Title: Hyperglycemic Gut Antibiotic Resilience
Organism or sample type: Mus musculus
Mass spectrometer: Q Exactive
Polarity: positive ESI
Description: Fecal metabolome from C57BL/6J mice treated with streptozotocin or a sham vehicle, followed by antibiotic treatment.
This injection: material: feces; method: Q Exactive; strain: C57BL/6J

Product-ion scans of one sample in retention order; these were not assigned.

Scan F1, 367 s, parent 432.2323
[105.069,100] [121.063,26] [93.069,14] [69.033,8] [387.175,7] [129.053,4] [84.080,4] [81.069,4] [267.119,3] [91.053,3] [85.027,3] [119.048,3] [95.084,3] [86.095,3]

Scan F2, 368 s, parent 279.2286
[219.054,100] [201.044,52] [173.049,13] [81.069,11] [279.228,10] [67.053,9] [95.084,8] [109.100,4] [149.021,4] [171.033,3] [95.048,3] [93.069,3] [261.218,3] [69.069,3]

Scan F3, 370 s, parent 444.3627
[85.027,100] [444.364,55] [60.080,13] [69.069,4] [57.033,4] [81.069,3] [144.100,3] [57.069,2] [55.054,2] [95.084,2]

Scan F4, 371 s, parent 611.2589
[478.256,100] [126.020,65] [335.232,35] [514.275,31] [460.245,23] [496.265,22] [208.061,16] [353.243,13] [235.145,11] [317.223,11] [183.114,10] [209.129,9] [531.302,9] [253.156,9]

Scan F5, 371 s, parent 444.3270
[85.027,100] [60.080,13] [144.100,3] [69.069,3] [95.084,3] [81.069,3] [57.033,3] [83.084,2] [135.116,2] [93.069,2] [67.053,2]

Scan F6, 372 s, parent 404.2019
[105.069,100] [121.063,36] [93.069,22] [69.033,16] [91.053,7] [81.069,7] [79.053,7] [69.069,7] [67.054,7] [95.084,6] [147.064,6] [170.116,6] [95.049,6] [109.100,5]

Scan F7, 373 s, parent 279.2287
[219.054,100] [201.044,54] [173.049,15] [81.069,7] [67.053,5] [95.084,5] [279.227,4] [95.048,3] [149.021,3] [171.034,3] [109.100,3] [141.008,2] [95.003,2] [69.069,2]

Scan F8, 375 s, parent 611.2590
[478.256,100] [126.020,86] [514.275,44] [335.232,39] [460.244,28] [496.265,20] [353.244,17] [208.061,17] [209.130,15] [317.222,13] [253.156,12] [169.099,11] [133.099,11] [227.140,11]

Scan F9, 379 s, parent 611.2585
[478.256,100] [126.020,74] [335.232,45] [514.277,44] [460.246,31] [496.266,19] [208.062,18] [353.242,15] [317.223,14] [119.084,13] [531.304,11] [183.114,11] [225.160,11] [227.141,10]

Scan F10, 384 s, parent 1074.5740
[244.126,100] [70.064,77] [287.171,45] [147.075,28] [86.095,21] [120.079,21] [116.069,19] [243.145,15] [130.048,14] [315.166,14] [357.207,12] [271.141,12] [263.136,10] [259.177,10]

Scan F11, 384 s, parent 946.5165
[287.172,100] [116.069,64] [86.095,46] [120.079,41] [243.146,39] [315.166,30] [271.141,30] [70.064,29] [263.135,29] [462.234,24] [91.053,22] [259.177,21] [174.089,18] [297.156,17]

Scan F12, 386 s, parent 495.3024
[98.983,100] [155.008,88] [173.019,21] [229.044,20] [81.069,15] [95.084,13] [67.053,11] [57.033,10] [109.100,8] [69.069,7] [97.100,6] [83.084,6] [55.054,5] [79.053,4]

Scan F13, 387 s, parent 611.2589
[478.256,100] [126.020,72] [514.277,46] [335.232,35] [460.247,31] [496.264,25] [157.099,16] [531.300,14] [208.061,13] [235.146,13] [317.223,12] [353.243,12] [81.069,11] [227.140,10]

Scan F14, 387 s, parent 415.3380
[415.337,100] [72.080,32] [114.101,19] [67.053,11] [91.053,10] [119.084,10] [79.053,9] [93.069,9] [81.069,8] [95.084,7] [105.068,7] [97.075,6] [131.084,5] [356.289,5]

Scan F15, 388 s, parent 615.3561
[162.053,100] [208.058,91] [464.263,34] [126.020,32] [462.259,24] [355.258,20] [190.047,19] [463.264,18] [482.271,18] [337.248,17] [500.283,15] [480.271,13] [209.129,13] [481.277,12]

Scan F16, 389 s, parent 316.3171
[316.317,100] [106.085,28] [88.075,24] [57.069,15] [70.064,14] [71.085,8] [85.100,4] [298.306,1] [81.069,1] [74.059,1]

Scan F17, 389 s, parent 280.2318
[220.057,100] [202.047,53] [219.054,47] [280.231,45] [81.069,40] [95.084,37] [67.053,37] [201.044,27] [82.072,22] [96.088,21] [109.100,17] [69.069,13] [68.057,12] [93.069,11]

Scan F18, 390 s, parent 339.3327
[86.095,100] [339.332,95] [69.069,36] [81.069,19] [55.054,17] [95.084,17] [67.053,15] [83.084,15] [97.100,12] [93.069,10] [109.100,8] [322.305,7] [111.079,7] [79.053,6]

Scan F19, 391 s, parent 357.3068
[84.080,100] [357.308,23] [294.275,12] [130.084,9] [95.084,5] [57.069,4] [81.069,4] [147.111,3] [109.100,3] [107.084,2] [129.101,2]

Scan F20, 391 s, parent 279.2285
[219.054,100] [201.044,49] [81.069,32] [95.084,30] [67.053,27] [279.228,23] [109.100,15] [173.049,13] [93.069,10] [79.053,9] [107.084,8] [121.100,7] [69.069,7] [55.054,7]

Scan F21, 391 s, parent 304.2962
[91.053,100] [304.296,91] [58.065,33] [212.234,28] [113.059,4]

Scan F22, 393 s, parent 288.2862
[288.286,100] [88.075,19] [106.085,18] [57.069,13] [70.064,12] [71.085,6] [270.276,4] [102.090,3] [85.100,2] [53.002,1] [263.113,1] [97.955,1] [228.229,1] [62.059,1]

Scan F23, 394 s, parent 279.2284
[219.054,100] [201.044,51] [81.069,34] [67.053,31] [95.084,29] [279.228,23] [173.049,14] [109.100,13] [93.069,9] [69.069,8] [79.053,8] [55.054,8] [261.218,7] [121.100,6]

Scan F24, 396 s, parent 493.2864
[98.983,100] [155.008,77] [173.019,19] [81.069,15] [67.053,15] [95.084,13] [121.100,13] [229.044,11] [135.115,9] [247.239,8] [93.069,8] [57.033,8] [109.100,7] [79.053,6]

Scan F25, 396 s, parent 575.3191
[271.177,100] [158.094,75] [299.172,70] [124.111,45] [412.253,43] [91.053,40] [116.069,19] [172.113,19] [229.151,15] [206.097,15] [86.095,15] [61.010,12] [319.180,11] [347.174,10]

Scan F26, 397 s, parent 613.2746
[462.261,100] [126.020,73] [480.271,61] [498.281,40] [337.248,38] [209.130,22] [319.238,19] [516.291,16] [208.061,15] [227.140,15] [159.115,13] [199.145,12] [107.084,12] [157.099,11]

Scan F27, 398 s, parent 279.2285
[219.054,100] [201.044,53] [81.069,29] [95.084,25] [67.053,23] [279.228,17] [173.049,15] [109.100,11] [93.069,7] [79.053,7] [69.069,6] [121.100,6] [261.217,5] [55.054,5]

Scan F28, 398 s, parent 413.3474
[86.095,100] [413.347,69] [69.069,12] [91.053,10] [67.053,9] [84.080,9] [79.053,9] [93.069,7] [105.069,6] [81.069,6] [131.084,5] [95.084,5] [103.122,5] [117.068,4]

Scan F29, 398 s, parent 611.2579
[478.256,100] [126.020,69] [514.277,53] [335.232,50] [460.247,35] [496.264,32] [208.061,23] [531.301,22] [235.144,14] [157.099,13] [227.140,13] [95.084,12] [183.115,11] [209.129,11]

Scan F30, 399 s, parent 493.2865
[98.983,100] [155.008,75] [173.019,21] [67.053,14] [81.069,14] [95.084,14] [121.100,13] [229.044,12] [93.069,9] [247.238,9] [135.115,9] [57.033,8] [79.053,7] [109.100,6]

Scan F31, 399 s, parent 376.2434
[252.120,100] [308.182,38] [69.069,27] [376.242,17] [128.106,16] [320.181,10] [170.116,7] [95.084,6] [96.043,6] [105.068,5] [133.063,4] [81.069,4] [358.234,4] [57.069,3]

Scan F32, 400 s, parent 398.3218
[85.027,100] [398.320,46] [60.080,12] [81.069,4] [339.248,3] [95.084,3] [55.054,3] [67.053,3] [57.033,3] [69.069,2] [144.100,2] [116.069,2] [79.053,2] [70.064,2]

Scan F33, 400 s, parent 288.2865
[288.286,100] [106.085,25] [88.074,22] [70.064,13] [57.069,12] [71.085,6] [85.100,3] [270.275,1] [102.090,1] [104.068,1] [65.001,1]

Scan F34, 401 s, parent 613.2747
[462.261,100] [126.020,75] [480.271,59] [498.282,43] [337.248,34] [209.130,23] [227.140,18] [319.238,18] [516.290,16] [208.061,16] [159.115,14] [199.146,13] [213.161,12] [119.084,12]

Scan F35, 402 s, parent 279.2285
[219.054,100] [201.044,51] [81.069,19] [95.084,17] [67.053,17] [279.228,14] [173.049,14] [109.100,8] [93.069,6] [79.053,6] [69.069,5] [121.100,5] [123.115,4] [171.033,4]

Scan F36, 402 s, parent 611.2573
[478.255,100] [126.020,73] [514.276,54] [335.232,45] [460.247,28] [496.264,26] [208.061,21] [531.302,21] [227.140,18] [317.222,16] [199.146,15] [235.145,15] [183.114,14] [93.069,13]

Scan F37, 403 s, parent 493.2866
[98.983,100] [155.008,72] [173.019,19] [81.069,15] [121.100,14] [67.053,13] [95.084,13] [229.044,11] [247.239,10] [135.115,8] [57.033,8] [79.053,8] [93.069,7] [247.054,7]

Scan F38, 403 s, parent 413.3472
[86.095,100] [413.347,68] [69.069,15] [91.053,15] [84.080,13] [67.053,12] [70.064,9] [81.069,9] [93.069,9] [79.053,9] [105.068,8] [95.084,8] [119.084,7] [131.084,7]

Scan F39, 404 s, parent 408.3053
[355.258,100] [373.269,41] [337.247,28] [408.304,15] [159.115,13] [81.069,13] [107.084,11] [121.100,11] [133.099,10] [93.069,10] [105.068,9] [319.237,9] [213.161,8] [145.099,8]

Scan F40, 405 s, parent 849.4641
[287.172,100] [480.243,89] [86.095,80] [243.145,42] [271.140,36] [259.177,35] [116.069,34] [91.053,32] [315.165,25] [124.111,22] [174.089,21] [112.111,19] [297.156,17] [428.250,17]

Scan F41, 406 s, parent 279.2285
[219.054,100] [201.044,57] [81.069,16] [173.049,15] [95.084,14] [67.053,14] [279.227,11] [109.100,6] [93.069,4] [171.034,4] [69.069,4] [95.048,4] [79.053,3] [55.054,3]

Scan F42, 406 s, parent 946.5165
[287.171,100] [116.069,70] [86.095,53] [243.146,49] [120.079,44] [271.141,33] [315.166,31] [70.064,29] [462.232,27] [263.135,25] [259.177,22] [91.053,19] [174.089,18] [299.135,18]

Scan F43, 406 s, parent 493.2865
[98.983,100] [155.008,74] [173.019,20] [81.069,15] [95.084,15] [67.053,15] [121.100,14] [229.044,12] [247.239,11] [93.069,10] [57.033,9] [135.115,9] [79.053,7] [109.100,7]

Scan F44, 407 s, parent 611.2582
[478.256,100] [126.020,80] [514.276,59] [335.231,46] [460.245,36] [208.062,26] [496.265,26] [317.222,20] [227.140,19] [157.099,15] [209.129,14] [531.303,13] [235.145,13] [211.146,13]

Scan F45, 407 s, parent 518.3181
[184.071,100] [86.095,28] [124.998,19] [60.080,5] [98.983,4] [81.069,4] [104.106,4] [93.069,4] [67.053,3] [95.084,3] [69.069,3] [121.100,2] [279.229,2] [107.084,2]

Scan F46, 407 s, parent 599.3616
[146.058,100] [192.063,68] [355.259,24] [174.053,24] [145.100,5] [239.176,4] [81.069,4] [162.052,3] [121.099,3] [339.283,3] [107.084,3] [159.115,3] [95.084,3] [105.069,3]

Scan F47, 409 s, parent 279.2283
[219.054,100] [201.044,53] [173.049,16] [81.069,12] [95.084,11] [67.053,11] [279.227,9] [109.100,4] [171.034,4] [95.048,4] [79.053,3] [261.219,3] [93.068,3] [69.069,3]

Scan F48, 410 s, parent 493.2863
[98.983,100] [155.008,70] [173.019,17] [95.084,14] [81.069,14] [67.053,13] [121.100,12] [229.044,11] [57.033,8] [135.115,8] [247.238,8] [93.069,7] [109.100,7] [79.053,6]

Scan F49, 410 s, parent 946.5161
[287.171,100] [116.069,67] [86.095,57] [243.146,44] [120.079,39] [271.141,35] [315.165,33] [462.232,32] [263.135,30] [70.064,24] [259.177,24] [299.135,19] [297.156,17] [569.324,17]

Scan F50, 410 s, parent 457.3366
[84.080,100] [457.336,12] [130.085,11] [147.111,5] [91.053,4] [67.053,4] [95.084,3] [79.053,3] [93.069,3] [81.069,3] [105.069,3] [98.983,3] [285.238,3] [394.305,3]

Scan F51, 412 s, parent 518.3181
[104.106,100] [184.071,96] [86.095,53] [518.317,28] [124.998,26] [60.080,17] [500.307,7] [71.072,5] [98.983,5] [81.069,3] [67.053,3] [93.069,3] [79.053,2]

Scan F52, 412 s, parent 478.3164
[478.315,100] [434.254,17] [121.063,16] [91.053,5] [285.135,4] [405.214,4] [81.069,3] [306.275,3] [67.053,3] [329.197,3] [119.084,3] [95.084,3] [93.069,3] [390.191,3]

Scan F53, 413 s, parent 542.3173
[104.106,100] [184.071,99] [86.095,55] [542.317,27] [124.998,25] [60.080,16] [524.303,8] [91.053,5] [71.072,5] [67.053,4] [98.983,4] [95.084,4] [93.069,3] [79.053,3]

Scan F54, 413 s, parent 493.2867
[98.983,100] [155.008,75] [173.019,19] [95.084,15] [81.069,15] [121.100,14] [229.044,12] [67.053,12] [247.239,11] [135.115,10] [93.069,9] [109.100,8] [57.033,8] [79.053,7]

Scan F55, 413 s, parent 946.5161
[287.172,100] [116.069,68] [243.146,49] [86.095,48] [120.079,40] [315.166,31] [462.233,27] [70.064,27] [259.178,26] [263.137,23] [271.141,22] [91.053,21] [569.325,18] [299.135,17]

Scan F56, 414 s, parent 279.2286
[219.054,100] [201.044,54] [173.049,14] [81.069,12] [95.084,10] [67.054,9] [279.228,9] [109.100,4] [171.033,4] [93.069,3] [95.048,3] [69.069,3] [135.115,3] [149.021,3]

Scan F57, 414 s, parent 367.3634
[86.095,100] [367.365,72] [69.069,14] [95.084,7] [350.339,6] [55.054,6] [83.085,5] [81.069,5] [308.293,4] [67.054,4] [93.069,4] [72.080,3] [79.053,3] [103.122,3]

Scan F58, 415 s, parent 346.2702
[72.043,100] [91.053,41] [79.053,36] [105.068,35] [346.268,30] [67.053,24] [119.084,24] [131.084,22] [93.069,21] [81.069,21] [145.099,19] [117.068,19] [95.084,19] [107.084,17]

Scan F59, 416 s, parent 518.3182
[104.106,100] [184.071,95] [86.095,52] [518.317,30] [124.998,28] [60.080,16] [98.983,8] [500.306,7] [71.072,6] [67.053,4] [81.069,4] [95.084,3] [93.069,3] [79.053,3]

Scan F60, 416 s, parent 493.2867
[98.983,100] [155.008,75] [173.019,20] [81.069,16] [95.084,15] [67.053,15] [121.100,13] [229.044,12] [93.069,9] [135.115,9] [57.033,9] [79.053,8] [247.239,8] [109.100,7]
